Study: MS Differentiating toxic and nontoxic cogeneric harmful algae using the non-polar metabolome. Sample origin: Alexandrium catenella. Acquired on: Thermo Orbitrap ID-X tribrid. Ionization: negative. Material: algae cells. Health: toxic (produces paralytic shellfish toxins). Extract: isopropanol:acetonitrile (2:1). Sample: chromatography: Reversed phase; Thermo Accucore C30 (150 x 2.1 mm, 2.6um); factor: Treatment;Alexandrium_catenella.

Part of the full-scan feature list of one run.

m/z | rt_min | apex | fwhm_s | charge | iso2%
550.353 | 2.21 | 9.5e4 | 3 | - | -
401.143 | 2.21 | 9.3e4 | 3 | - | -
301.217 | 2.22 | 1.9e5 | 4 | - | -
689.412 | 2.22 | 1.1e5 | 3 | - | -
865.552 | 2.22 | 9.8e4 | 11 | - | -
297.244 | 2.22 | 8.7e4 | 3 | - | -
563.343 | 2.23 | 4.8e5 | 4 | - | -
803.426 | 2.23 | 1.9e5 | 4 | 1 | -
365.236 | 2.23 | 1.5e5 | 3 | - | -
355.019 | 2.23 | 1.3e5 | 27 | - | -
949.588 | 2.23 | 1.1e5 | 3 | - | -
818.948 | 2.23 | 1.0e5 | 3 | - | -
520.387 | 2.23 | 9.3e4 | 2 | - | -
891.515 | 2.23 | 8.8e4 | 5 | - | -
353.004 | 2.23 | 8.6e4 | 24 | - | -
339.232 | 2.24 | 5.5e5 | 3 | 1 | -
493.358 | 2.24 | 3.2e5 | 3 | 1 | -
1379.810 | 2.24 | 2.5e5 | 3 | 1 | 55
354.220 | 2.24 | 1.9e5 | 3 | - | -
718.438 | 2.24 | 1.7e5 | 4 | - | -
899.462 | 2.24 | 1.2e5 | 13 | 1 | -
404.302 | 2.24 | 1.0e5 | 3 | - | -
806.483 | 2.24 | 8.5e4 | 2 | - | -
629.023 | 2.24 | 8.3e4 | 31 | - | -
418.996 | 2.24 | 8.3e4 | 20 | - | -
457.318 | 2.24 | 8.0e4 | 5 | - | -
818.543 | 2.24 | 5.1e5 | 3 | 1 | -
299.099 | 2.24 | 3.1e5 | 22 | - | -
747.289 | 2.24 | 3.0e5 | 3 | 1 | -
737.415 | 2.24 | 2.8e5 | 4 | 1 | -
727.226 | 2.24 | 2.7e5 | 4 | 1 | -
911.441 | 2.24 | 2.7e5 | 4 | 1 | -
581.140 | 2.24 | 2.6e5 | 3 | - | -
1053.108 | 2.24 | 1.8e5 | 3 | - | -
467.375 | 2.24 | 1.6e5 | 6 | 1 | -
724.464 | 2.24 | 1.5e5 | 2 | - | -
670.417 | 2.24 | 1.4e5 | 3 | - | -
939.130 | 2.24 | 1.3e5 | 3 | - | -
505.011 | 2.24 | 1.1e5 | 20 | - | -
748.431 | 2.24 | 1.1e5 | 4 | - | -
699.195 | 2.24 | 1.0e5 | 3 | - | -
387.026 | 2.24 | 1.0e5 | 25 | - | -
869.470 | 2.24 | 9.9e4 | 5 | - | -
896.450 | 2.24 | 9.1e4 | 3 | - | -
833.425 | 2.25 | 3.2e5 | 6 | 1 | 41
957.431 | 2.25 | 3.0e5 | 4 | 1 | -
239.060 | 2.25 | 2.7e5 | 4 | - | -
1033.538 | 2.25 | 2.7e5 | 7 | 1 | -
659.401 | 2.25 | 2.7e5 | 3 | 1 | -
782.470 | 2.25 | 2.4e5 | 3 | 1 | 30
867.513 | 2.25 | 2.0e5 | 11 | - | -
862.533 | 2.25 | 1.7e5 | 12 | - | -
939.421 | 2.25 | 1.6e5 | 3 | 1 | -
776.411 | 2.25 | 1.1e5 | 6 | - | -
419.032 | 2.25 | 1.0e5 | 19 | - | -
250.995 | 2.25 | 9.2e4 | 13 | - | -
313.079 | 2.25 | 8.0e4 | 4 | - | -
916.510 | 2.26 | 2.3e5 | 6 | - | -
941.437 | 2.26 | 2.0e5 | 4 | 1 | -
800.532 | 2.26 | 1.2e5 | 2 | 1 | -
204.989 | 2.26 | 1.2e5 | 8 | - | -
401.005 | 2.26 | 1.0e5 | 12 | 3 | -
387.305 | 2.26 | 9.9e4 | 3 | - | -
467.014 | 2.26 | 9.4e4 | 10 | - | -
893.431 | 2.26 | 9.3e4 | 3 | - | -
223.029 | 2.26 | 9.3e4 | 4 | - | -
696.433 | 2.26 | 9.2e4 | 6 | - | -
332.998 | 2.26 | 8.6e4 | 26 | - | -
723.208 | 2.26 | 8.5e4 | 4 | - | -
817.430 | 2.27 | 2.7e5 | 5 | 1 | 37
895.447 | 2.27 | 1.6e5 | 5 | - | -
797.449 | 2.27 | 1.5e5 | 5 | 1 | -
1365.976 | 2.27 | 1.5e5 | 11 | - | -
478.391 | 2.27 | 1.3e5 | 3 | - | -
423.007 | 2.27 | 1.2e5 | 56 | - | -
469.030 | 2.27 | 1.1e5 | 58 | - | -
710.448 | 2.27 | 1.1e5 | 4 | - | -
1534.878 | 2.27 | 9.2e4 | 3 | - | -
926.530 | 2.27 | 8.1e4 | 3 | - | -
271.228 | 2.28 | 3.3e5 | 4 | - | -
357.264 | 2.28 | 3.0e5 | 3 | - | -
227.129 | 2.28 | 2.5e5 | 3 | - | -
439.380 | 2.28 | 2.2e5 | 4 | - | -
341.004 | 2.28 | 1.6e5 | 18 | - | -
977.600 | 2.28 | 1.3e5 | 4 | 1 | -
827.543 | 2.28 | 1.2e5 | 2 | - | -
285.244 | 2.28 | 1.1e5 | 5 | - | -
769.413 | 2.28 | 9.7e4 | 3 | 2 | -
437.364 | 2.28 | 9.3e4 | 5 | - | -
433.012 | 2.28 | 9.3e4 | 8 | - | -
944.551 | 2.28 | 9.0e4 | 3 | - | -
665.412 | 2.29 | 2.5e5 | 3 | - | -
816.527 | 2.29 | 2.5e5 | 4 | 1 | -
685.417 | 2.29 | 1.3e5 | 3 | - | -
917.514 | 2.29 | 1.1e5 | 6 | - | -
437.023 | 2.29 | 1.1e5 | 19 | - | -
1025.489 | 2.29 | 8.8e4 | 7 | - | -
637.306 | 2.29 | 8.8e4 | 4 | - | -
835.440 | 2.29 | 8.4e4 | 6 | - | -
803.472 | 2.30 | 1.7e5 | 3 | - | -
729.491 | 2.30 | 1.6e5 | 4 | - | -
953.145 | 2.30 | 1.6e5 | 2 | - | -
471.333 | 2.30 | 1.5e5 | 4 | - | -
693.435 | 2.30 | 9.4e4 | 2 | - | -
273.017 | 2.30 | 8.5e4 | 19 | - | -
760.429 | 2.30 | 8.3e4 | 3 | - | -
1103.542 | 2.30 | 8.1e4 | 8 | - | -
741.354 | 2.31 | 4.5e5 | 4 | 1 | -
379.234 | 2.31 | 3.5e5 | 3 | - | -
989.549 | 2.31 | 2.4e5 | 5 | 1 | -
884.530 | 2.31 | 1.8e5 | 3 | 1 | -
353.248 | 2.31 | 1.7e5 | 4 | - | -
409.263 | 2.31 | 1.6e5 | 3 | - | -
789.456 | 2.31 | 1.5e5 | 3 | - | -
1117.673 | 2.31 | 1.4e5 | 3 | 2 | -
911.484 | 2.31 | 1.2e5 | 7 | - | -
864.548 | 2.31 | 1.2e5 | 17 | - | -
901.478 | 2.31 | 1.2e5 | 5 | - | -
771.454 | 2.31 | 9.6e4 | 2 | - | -
1204.717 | 2.31 | 9.6e4 | 3 | - | -
1022.568 | 2.31 | 8.8e4 | 6 | - | -
488.075 | 2.32 | 4.4e5 | 3 | - | -
327.127 | 2.32 | 4.0e5 | 3 | - | -
977.143 | 2.32 | 3.7e5 | 3 | 2 | -
875.520 | 2.32 | 3.4e5 | 4 | 1 | -
1205.724 | 2.32 | 2.9e5 | 3 | 2 | -
1455.424 | 2.32 | 2.7e5 | 3 | 1 | -
655.338 | 2.32 | 2.7e5 | 3 | 1 | -
449.312 | 2.32 | 2.6e5 | 4 | - | -
807.452 | 2.32 | 2.3e5 | 3 | - | -
446.133 | 2.32 | 1.5e5 | 3 | - | -
1109.675 | 2.32 | 1.5e5 | 3 | 2 | -
333.229 | 2.32 | 1.3e5 | 3 | - | -
717.436 | 2.32 | 1.2e5 | 3 | - | -
1588.964 | 2.32 | 1.2e5 | 2 | 2 | -
630.383 | 2.32 | 1.1e5 | 3 | - | -
492.069 | 2.32 | 1.0e5 | 3 | - | -
893.583 | 2.32 | 9.9e4 | 6 | - | -
767.462 | 2.32 | 9.4e4 | 2 | - | -
681.401 | 2.32 | 9.1e4 | 4 | - | -
456.161 | 2.32 | 8.7e4 | 3 | - | -
693.037 | 2.32 | 8.4e4 | 4 | - | -
973.554 | 2.32 | 8.0e4 | 3 | - | -
490.072 | 2.33 | 4.4e5 | 3 | - | -
787.573 | 2.33 | 3.7e5 | 4 | 1 | -
1213.723 | 2.33 | 2.8e5 | 3 | 2 | -
591.357 | 2.33 | 2.4e5 | 3 | - | -
323.013 | 2.33 | 1.3e5 | 58 | - | -
162.839 | 2.33 | 9.5e4 | 5 | - | -
439.284 | 2.33 | 8.6e4 | 4 | - | -
512.360 | 2.33 | 8.3e4 | 5 | - | -
779.438 | 2.33 | 8.0e4 | 6 | - | -
411.359 | 2.34 | 2.7e5 | 4 | - | -
174.829 | 2.34 | 2.6e5 | 4 | - | -
381.337 | 2.34 | 2.4e5 | 3 | - | -
201.802 | 2.34 | 1.7e5 | 3 | - | -
174.827 | 2.34 | 1.4e5 | 3 | - | -
200.859 | 2.34 | 1.3e5 | 8 | - | -
160.842 | 2.34 | 1.2e5 | 3 | - | -
907.510 | 2.34 | 1.1e5 | 11 | - | -
176.826 | 2.34 | 1.0e5 | 2 | - | -
295.228 | 2.34 | 1.0e5 | 3 | - | -
685.216 | 2.34 | 9.7e4 | 2 | - | -
247.000 | 2.34 | 8.3e4 | 13 | - | -
492.109 | 2.35 | 2.3e5 | 2 | - | -
231.932 | 2.35 | 2.1e5 | 6 | - | -
846.538 | 2.35 | 8.9e4 | 10 | - | -
357.312 | 2.35 | 8.4e4 | 2 | - | -
431.016 | 2.35 | 8.3e4 | 11 | - | -
949.588 | 2.35 | 8.1e4 | 6 | - | -
1157.740 | 2.36 | 3.9e5 | 3 | 2 | -
987.497 | 2.36 | 1.5e5 | 5 | 1 | -
954.632 | 2.36 | 1.3e5 | 3 | 1 | -
455.317 | 2.36 | 1.1e5 | 4 | - | -
399.009 | 2.36 | 8.8e4 | 8 | - | -
667.420 | 2.36 | 8.4e4 | 5 | - | -
991.577 | 2.36 | 4.5e5 | 4 | 1 | -
890.564 | 2.36 | 2.3e5 | 8 | 1 | -
1002.616 | 2.36 | 1.3e5 | 3 | - | -
967.162 | 2.36 | 8.2e4 | 3 | - | -
429.267 | 2.37 | 3.9e5 | 9 | - | -
811.522 | 2.37 | 2.5e5 | 4 | - | -
844.501 | 2.37 | 1.9e5 | 4 | - | -
437.268 | 2.37 | 1.8e5 | 4 | - | -
457.402 | 2.37 | 1.3e5 | 11 | - | -
691.410 | 2.37 | 1.1e5 | 4 | - | -
853.476 | 2.38 | 4.0e5 | 5 | 1 | -
349.241 | 2.38 | 3.0e5 | 4 | - | -
177.128 | 2.38 | 2.4e5 | 2 | - | -
839.564 | 2.38 | 2.2e5 | 4 | 1 | -
177.127 | 2.38 | 1.2e5 | 3 | - | -
487.020 | 2.38 | 1.1e5 | 33 | - | -
366.256 | 2.38 | 1.1e5 | 3 | - | -
854.564 | 2.38 | 1.0e5 | 4 | - | -
455.302 | 2.39 | 5.2e5 | 3 | - | -
889.499 | 2.39 | 4.1e5 | 4 | 1 | -
997.810 | 2.39 | 3.1e5 | 3 | 1 | -
421.275 | 2.39 | 2.9e5 | 4 | - | -
297.244 | 2.39 | 2.9e5 | 3 | - | -
1547.130 | 2.39 | 2.9e5 | 2 | - | -
293.176 | 2.39 | 2.7e5 | 6 | - | -
866.510 | 2.39 | 2.7e5 | 3 | - | -
160.974 | 2.39 | 2.2e5 | 6 | - | -
431.332 | 2.39 | 2.2e5 | 4 | - | -
838.540 | 2.39 | 2.1e5 | 2 | - | -
847.488 | 2.39 | 2.0e5 | 4 | 1 | -
869.473 | 2.39 | 1.9e5 | 3 | - | -
453.395 | 2.39 | 1.9e5 | 5 | - | -
857.501 | 2.39 | 1.9e5 | 7 | - | -
894.595 | 2.39 | 1.7e5 | 4 | 1 | -
979.563 | 2.39 | 1.7e5 | 6 | - | -
443.302 | 2.39 | 1.6e5 | 2 | - | -
847.541 | 2.39 | 1.5e5 | 6 | - | -
861.456 | 2.39 | 1.5e5 | 5 | - | -
861.420 | 2.39 | 1.5e5 | 8 | - | -
773.519 | 2.39 | 1.3e5 | 3 | - | -
1087.547 | 2.39 | 1.3e5 | 8 | - | -
839.516 | 2.39 | 1.3e5 | 6 | - | -
1053.521 | 2.39 | 1.2e5 | 7 | - | -
428.270 | 2.39 | 1.2e5 | 9 | - | -
700.446 | 2.39 | 1.2e5 | 4 | - | -
777.483 | 2.39 | 1.1e5 | 4 | - | -
1008.526 | 2.39 | 1.0e5 | 3 | - | -
783.457 | 2.39 | 9.3e4 | 3 | - | -
701.429 | 2.39 | 9.2e4 | 4 | - | -
825.480 | 2.39 | 8.8e4 | 4 | - | -
901.479 | 2.39 | 8.1e4 | 3 | - | -
787.427 | 2.40 | 4.1e5 | 4 | 1 | 42
457.333 | 2.40 | 4.0e5 | 3 | - | -
829.397 | 2.40 | 3.7e5 | 2 | - | -
807.451 | 2.40 | 3.5e5 | 3 | 1 | -
831.458 | 2.40 | 3.4e5 | 3 | 1 | -
173.435 | 2.40 | 3.4e5 | 5 | - | -
573.310 | 2.40 | 3.1e5 | 4 | - | -
757.420 | 2.40 | 3.1e5 | 3 | - | -
784.427 | 2.40 | 3.1e5 | 4 | - | -
451.380 | 2.40 | 3.0e5 | 3 | - | -
785.426 | 2.40 | 2.5e5 | 4 | - | -
641.440 | 2.40 | 2.3e5 | 2 | - | -
781.427 | 2.40 | 2.3e5 | 3 | 1 | 67
508.381 | 2.40 | 2.3e5 | 2 | - | -
585.364 | 2.40 | 2.1e5 | 4 | - | -
837.537 | 2.40 | 2.1e5 | 2 | - | -
299.259 | 2.40 | 2.0e5 | 3 | - | -
685.466 | 2.40 | 1.9e5 | 3 | - | -
465.336 | 2.40 | 1.8e5 | 3 | - | -
553.389 | 2.40 | 1.8e5 | 3 | - | -
255.233 | 2.40 | 1.7e5 | 3 | - | -
606.440 | 2.40 | 1.6e5 | 3 | - | -
505.337 | 2.40 | 1.4e5 | 3 | - | -
597.413 | 2.40 | 1.4e5 | 2 | - | -
311.169 | 2.40 | 1.3e5 | 3 | - | -
815.472 | 2.40 | 1.2e5 | 2 | - | -
156.066 | 2.40 | 1.2e5 | 18 | - | -
455.386 | 2.40 | 1.1e5 | 11 | - | -
870.559 | 2.40 | 1.1e5 | 7 | - | -
905.530 | 2.40 | 1.0e5 | 6 | - | -
473.293 | 2.40 | 9.5e4 | 4 | - | -
405.301 | 2.40 | 8.0e4 | 4 | - | -
430.195 | 2.41 | 5.2e5 | 4 | 1 | -
427.201 | 2.41 | 3.8e5 | 4 | - | -
951.493 | 2.41 | 3.5e5 | 4 | 1 | -
481.300 | 2.41 | 3.2e5 | 3 | - | -
156.981 | 2.41 | 3.1e5 | 7 | - | -
786.387 | 2.41 | 2.9e5 | 3 | - | -
881.450 | 2.41 | 2.9e5 | 3 | - | -
325.184 | 2.41 | 2.8e5 | 4 | - | -
1030.638 | 2.41 | 2.7e5 | 3 | 2 | -
877.499 | 2.41 | 2.6e5 | 4 | 1 | -
786.428 | 2.41 | 2.2e5 | 4 | - | -
641.391 | 2.41 | 2.1e5 | 3 | - | -
825.501 | 2.41 | 1.9e5 | 4 | - | -
842.528 | 2.41 | 1.8e5 | 3 | - | -
884.509 | 2.41 | 1.6e5 | 5 | 2 | -
285.244 | 2.41 | 1.4e5 | 3 | - | -
845.527 | 2.41 | 1.4e5 | 3 | - | -
787.477 | 2.41 | 1.3e5 | 3 | - | -
449.328 | 2.41 | 1.3e5 | 4 | - | -
604.425 | 2.41 | 1.2e5 | 3 | - | -
837.548 | 2.41 | 1.2e5 | 3 | - | -
339.199 | 2.41 | 1.1e5 | 3 | - | -
829.524 | 2.41 | 1.1e5 | 4 | - | -
735.520 | 2.41 | 1.1e5 | 4 | - | -
898.509 | 2.41 | 9.9e4 | 3 | - | -
599.380 | 2.41 | 9.1e4 | 7 | - | -
856.494 | 2.42 | 5.2e5 | 7 | - | -
527.339 | 2.42 | 3.1e5 | 2 | - | -
869.575 | 2.42 | 2.3e5 | 3 | 1 | -
779.462 | 2.42 | 2.2e5 | 4 | - | -
831.503 | 2.42 | 2.1e5 | 2 | - | -
716.478 | 2.42 | 1.8e5 | 3 | - | -
1724.521 | 2.42 | 1.6e5 | 2 | 1 | -
1530.131 | 2.42 | 1.5e5 | 2 | - | -
455.192 | 2.42 | 1.4e5 | 4 | - | -
1333.808 | 2.42 | 1.3e5 | 3 | 2 | -
433.333 | 2.42 | 1.2e5 | 3 | - | -
1032.143 | 2.42 | 1.2e5 | 3 | - | -
813.493 | 2.42 | 1.2e5 | 4 | - | -
433.012 | 2.42 | 1.0e5 | 4 | - | -
435.279 | 2.42 | 9.7e4 | 4 | - | -
1792.006 | 2.42 | 9.1e4 | 3 | 1 | -
397.369 | 2.42 | 9.0e4 | 5 | - | -
351.008 | 2.42 | 8.6e4 | 7 | - | -
682.435 | 2.43 | 3.7e5 | 3 | 1 | -
379.158 | 2.43 | 3.3e5 | 3 | - | -
377.268 | 2.43 | 3.2e5 | 6 | - | -
618.364 | 2.43 | 2.9e5 | 2 | - | -
1018.547 | 2.43 | 2.8e5 | 4 | - | -
874.518 | 2.43 | 1.9e5 | 3 | - | -
692.552 | 2.43 | 1.7e5 | 3 | - | -
689.448 | 2.43 | 1.6e5 | 3 | - | -
665.355 | 2.43 | 1.5e5 | 5 | - | -
853.579 | 2.43 | 1.3e5 | 3 | - | -
863.435 | 2.43 | 1.3e5 | 3 | - | -
767.441 | 2.43 | 1.2e5 | 4 | - | -
846.505 | 2.43 | 1.1e5 | 7 | - | -
912.531 | 2.43 | 1.0e5 | 3 | - | -
826.533 | 2.43 | 9.7e4 | 8 | - | -
775.467 | 2.43 | 9.6e4 | 4 | - | -
471.333 | 2.43 | 9.6e4 | 6 | - | -
849.501 | 2.43 | 9.2e4 | 4 | - | -
862.569 | 2.43 | 8.8e4 | 7 | - | -
592.425 | 2.43 | 8.3e4 | 4 | - | -
665.406 | 2.44 | 2.4e5 | 7 | - | -
892.580 | 2.44 | 2.2e5 | 9 | - | -
973.517 | 2.44 | 2.0e5 | 3 | 1 | -
542.363 | 2.44 | 1.9e5 | 3 | - | -
834.514 | 2.44 | 1.6e5 | 3 | - | -
168.836 | 2.44 | 1.6e5 | 2 | - | -
671.372 | 2.44 | 1.6e5 | 4 | - | -
172.830 | 2.44 | 1.5e5 | 3 | - | -
430.270 | 2.44 | 1.3e5 | 7 | - | -
376.271 | 2.44 | 1.0e5 | 3 | - | -
313.079 | 2.44 | 1.0e5 | 4 | - | -
953.532 | 2.45 | 5.4e5 | 3 | 1 | 28
811.489 | 2.45 | 5.1e5 | 3 | 1 | -
381.280 | 2.45 | 3.9e5 | 3 | - | -
746.470 | 2.45 | 3.9e5 | 4 | 1 | -
1728.036 | 2.45 | 3.7e5 | 6 | 1 | -
972.583 | 2.45 | 2.7e5 | 4 | 1 | -
1297.623 | 2.45 | 2.5e5 | 3 | 1 | -
438.267 | 2.45 | 2.3e5 | 3 | - | -
883.591 | 2.45 | 1.8e5 | 4 | - | -
655.159 | 2.45 | 1.8e5 | 3 | 1 | -
552.392 | 2.45 | 1.7e5 | 4 | - | -
1251.825 | 2.45 | 1.7e5 | 3 | 1 | -
908.575 | 2.45 | 1.6e5 | 9 | 1 | -
810.574 | 2.45 | 1.2e5 | 3 | - | -
937.607 | 2.45 | 1.2e5 | 5 | - | -
641.427 | 2.45 | 1.1e5 | 3 | - | -
505.011 | 2.45 | 9.9e4 | 9 | - | -
209.004 | 2.45 | 8.9e4 | 7 | - | -
467.014 | 2.45 | 8.8e4 | 9 | - | -
441.370 | 2.45 | 8.1e4 | 4 | - | -
1021.572 | 2.46 | 4.4e5 | 4 | 1 | 27
475.358 | 2.46 | 3.0e5 | 3 | - | -
827.517 | 2.46 | 2.1e5 | 4 | - | -
402.271 | 2.46 | 1.4e5 | 3 | - | -
755.381 | 2.46 | 9.7e4 | 5 | - | -
236.996 | 2.46 | 8.3e4 | 6 | - | -
970.627 | 2.47 | 2.1e5 | 4 | 1 | -
868.522 | 2.47 | 1.8e5 | 2 | 1 | 46
710.425 | 2.47 | 1.5e5 | 4 | - | -
621.377 | 2.47 | 1.4e5 | 3 | - | -
1071.550 | 2.47 | 1.3e5 | 3 | 1 | -
795.378 | 2.47 | 1.2e5 | 3 | - | -
387.026 | 2.47 | 1.1e5 | 13 | - | -
449.270 | 2.47 | 1.0e5 | 3 | - | -
501.036 | 2.47 | 9.1e4 | 12 | - | -
853.544 | 2.47 | 8.6e4 | 4 | - | -
247.000 | 2.47 | 8.3e4 | 5 | - | -
1027.554 | 2.48 | 4.8e5 | 4 | 1 | 25
441.203 | 2.48 | 3.0e5 | 3 | 1 | -
929.360 | 2.48 | 2.2e5 | 3 | 1 | -
405.268 | 2.48 | 2.1e5 | 4 | - | -
299.259 | 2.48 | 1.8e5 | 3 | - | -
695.453 | 2.48 | 1.8e5 | 4 | 1 | -
509.422 | 2.48 | 1.1e5 | 12 | - | -
905.579 | 2.48 | 4.2e5 | 3 | 1 | -
757.420 | 2.48 | 2.4e5 | 5 | 1 | -
1135.571 | 2.48 | 1.7e5 | 4 | 1 | -
842.423 | 2.48 | 1.4e5 | 3 | - | -
755.470 | 2.48 | 1.4e5 | 3 | - | -
666.409 | 2.48 | 1.4e5 | 6 | - | -
355.019 | 2.48 | 1.3e5 | 8 | - | -
893.583 | 2.48 | 1.1e5 | 8 | - | -
273.017 | 2.48 | 1.1e5 | 9 | - | -
947.502 | 2.48 | 1.0e5 | 2 | - | -
194.989 | 2.48 | 9.5e4 | 7 | - | -
867.559 | 2.48 | 8.5e4 | 9 | 1 | -
1566.968 | 2.48 | 8.5e4 | 7 | - | -
651.026 | 2.48 | 8.3e4 | 8 | - | -
910.570 | 2.48 | 8.1e4 | 4 | - | -
830.543 | 2.49 | 4.6e5 | 5 | 1 | -
701.402 | 2.49 | 3.9e5 | 3 | 1 | -
299.099 | 2.49 | 3.0e5 | 12 | - | -
683.416 | 2.49 | 2.0e5 | 3 | - | -
808.477 | 2.49 | 1.9e5 | 3 | 1 | -
930.575 | 2.49 | 1.9e5 | 4 | 1 | -
485.349 | 2.49 | 1.8e5 | 4 | - | -
